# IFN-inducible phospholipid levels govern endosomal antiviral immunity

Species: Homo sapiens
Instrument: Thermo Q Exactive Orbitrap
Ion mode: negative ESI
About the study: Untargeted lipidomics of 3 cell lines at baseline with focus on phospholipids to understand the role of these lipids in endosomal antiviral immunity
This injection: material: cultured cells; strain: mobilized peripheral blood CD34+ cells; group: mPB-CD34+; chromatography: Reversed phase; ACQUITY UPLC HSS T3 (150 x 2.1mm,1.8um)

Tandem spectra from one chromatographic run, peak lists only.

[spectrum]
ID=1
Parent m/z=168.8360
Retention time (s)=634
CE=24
57.0332,11%
59.0124,9%
61.9871,65%
83.0238,100%
87.9475,9%
89.9992,10%
90.9221,10%
109.0401,11%
132.8667,18%
168.8360,84%

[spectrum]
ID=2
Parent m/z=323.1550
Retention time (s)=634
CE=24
61.9870,95%
95.9288,46%
191.0566,48%
212.0716,42%
255.2323,100%
256.2366,52%
323.1566,99%

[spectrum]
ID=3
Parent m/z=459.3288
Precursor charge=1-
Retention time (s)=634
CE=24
51.0376,4%
56.0238,1%
61.9869,1%
92.0753,2%
119.9845,1%
128.1194,1%
283.2677,1%
406.9052,1%
459.3281,100%

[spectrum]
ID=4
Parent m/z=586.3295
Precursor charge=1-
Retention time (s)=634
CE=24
61.9870,100%
104.1124,6%
236.8510,6%
255.2331,11%
329.2539,7%
428.1035,7%
433.8966,6%

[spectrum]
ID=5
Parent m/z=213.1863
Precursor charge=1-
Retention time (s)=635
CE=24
59.0124,6%
61.9870,25%
92.0749,10%
128.1435,5%
138.8528,5%
167.8719,6%
180.0332,10%
197.9924,8%
211.1712,7%
213.1859,100%

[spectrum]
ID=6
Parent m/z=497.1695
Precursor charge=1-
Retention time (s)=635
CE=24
61.9868,19%
92.0750,36%
94.9948,17%
171.9830,22%
497.1712,100%

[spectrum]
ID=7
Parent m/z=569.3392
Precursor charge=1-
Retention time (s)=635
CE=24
61.9868,33%
67.0142,16%
146.9649,20%
150.9464,17%
168.9900,19%
250.0188,17%
391.2357,100%
392.2393,29%
483.4826,22%
523.3315,31%

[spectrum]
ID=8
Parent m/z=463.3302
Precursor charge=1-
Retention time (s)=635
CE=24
56.0659,5%
59.0125,100%
61.9870,39%
92.0760,9%
146.9652,7%
163.9599,6%
182.8039,8%
461.3374,22%

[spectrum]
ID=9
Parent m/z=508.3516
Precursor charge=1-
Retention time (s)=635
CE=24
59.0125,52%
61.9870,100%
72.9834,6%
92.0726,8%
92.0774,8%
115.8767,6%
175.7896,7%

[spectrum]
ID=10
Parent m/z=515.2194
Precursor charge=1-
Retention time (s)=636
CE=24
64.8832,14%
217.9130,16%
275.6945,18%
383.1220,100%

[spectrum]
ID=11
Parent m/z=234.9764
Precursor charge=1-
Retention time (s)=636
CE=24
57.9740,3%
59.0125,100%
61.9871,4%
83.0237,4%
145.8949,4%
155.1278,4%
162.9795,3%
207.9519,6%
233.1544,4%
234.9754,5%

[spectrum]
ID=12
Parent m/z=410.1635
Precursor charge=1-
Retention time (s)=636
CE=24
61.9870,15%
81.9644,9%
82.9334,8%
92.0762,19%
187.8511,10%
325.1854,100%
326.1892,36%

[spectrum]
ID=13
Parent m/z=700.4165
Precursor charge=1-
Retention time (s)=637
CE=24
61.9870,100%
63.0742,11%
65.9142,11%
92.0732,23%
145.1802,14%

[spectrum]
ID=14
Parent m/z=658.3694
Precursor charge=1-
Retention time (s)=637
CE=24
61.9871,100%
63.0297,8%
164.9918,9%
257.9929,11%
345.3413,11%

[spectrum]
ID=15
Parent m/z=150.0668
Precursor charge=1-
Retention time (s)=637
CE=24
61.9870,87%
63.9912,45%
65.0131,47%
65.9970,93%
83.0238,100%
92.0245,47%
103.9218,41%
106.0028,41%
118.8989,59%
136.0160,55%

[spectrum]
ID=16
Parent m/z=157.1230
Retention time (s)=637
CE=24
57.9743,3%
59.0124,5%
89.0232,6%
98.9380,6%
100.9324,25%
113.0961,4%
113.9251,23%
115.9197,100%
116.9273,4%
157.1228,40%

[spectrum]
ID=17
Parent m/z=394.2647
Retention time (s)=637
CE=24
52.9274,8%
59.0125,100%
61.9870,44%
73.9650,12%
90.0198,10%
106.9425,13%
311.1692,65%
325.1856,74%
326.1879,16%

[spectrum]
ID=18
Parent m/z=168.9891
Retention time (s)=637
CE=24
59.0124,20%
61.9871,82%
70.0666,11%
83.0238,100%
111.0545,14%
126.9017,16%
132.8667,12%
134.8643,27%
152.0706,12%
168.9883,35%

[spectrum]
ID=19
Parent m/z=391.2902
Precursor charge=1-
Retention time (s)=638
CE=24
59.0125,100%
60.0158,2%
61.9868,2%
67.0048,1%
83.0236,1%
89.1204,1%
90.9027,1%
184.9742,1%
313.9453,1%
331.2693,3%

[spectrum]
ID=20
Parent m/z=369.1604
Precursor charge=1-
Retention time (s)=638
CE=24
54.8987,10%
60.9698,11%
61.9869,100%
83.0488,21%
311.1690,39%

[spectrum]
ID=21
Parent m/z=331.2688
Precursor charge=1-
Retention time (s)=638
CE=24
52.7688,15%
53.0826,17%
104.0647,20%
201.5140,21%
307.5494,20%
331.2670,100%

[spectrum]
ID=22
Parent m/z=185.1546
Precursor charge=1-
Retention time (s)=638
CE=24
59.0124,27%
61.9869,43%
115.9199,44%
135.9434,12%
141.0901,14%
185.1545,100%

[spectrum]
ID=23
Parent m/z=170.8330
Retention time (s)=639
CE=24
59.0124,10%
61.9869,23%
89.0228,10%
125.8915,22%
127.1117,21%
134.8643,9%
156.0067,7%
168.8353,26%
168.9882,8%
170.8326,100%

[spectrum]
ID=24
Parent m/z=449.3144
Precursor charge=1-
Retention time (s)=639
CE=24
61.9870,100%
141.0183,54%
142.0305,54%
164.8240,62%
203.0252,58%
217.1556,57%
239.2382,58%
297.0393,61%
402.3268,71%

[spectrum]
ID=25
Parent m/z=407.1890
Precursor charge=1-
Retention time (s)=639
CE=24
92.0748,29%
222.7705,13%
325.1843,93%
339.2004,100%
340.2044,16%

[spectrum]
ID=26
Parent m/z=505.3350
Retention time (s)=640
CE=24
51.0374,3%
59.0125,100%
61.9871,3%
87.9405,2%
204.1586,3%
445.3543,11%
459.3279,51%
460.3309,24%

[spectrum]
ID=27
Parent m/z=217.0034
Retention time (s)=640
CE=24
59.0125,48%
61.9870,55%
125.8916,9%
170.8867,45%
171.8848,100%
174.9921,24%
204.8000,7%
215.0100,10%
215.0512,8%
217.0024,18%

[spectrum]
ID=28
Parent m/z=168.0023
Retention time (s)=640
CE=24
61.9870,96%
68.9945,12%
83.0238,100%
90.9224,11%
109.0401,9%
136.8562,8%

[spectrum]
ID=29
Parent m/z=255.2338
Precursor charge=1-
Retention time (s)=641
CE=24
253.2179,2%
255.2334,100%

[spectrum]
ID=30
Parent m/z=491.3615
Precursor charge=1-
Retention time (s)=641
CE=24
61.9868,82%
65.9423,44%
68.8963,48%
74.9354,48%
92.0755,100%
146.9649,75%
250.7998,61%
325.1845,65%
329.9196,58%
404.9406,57%
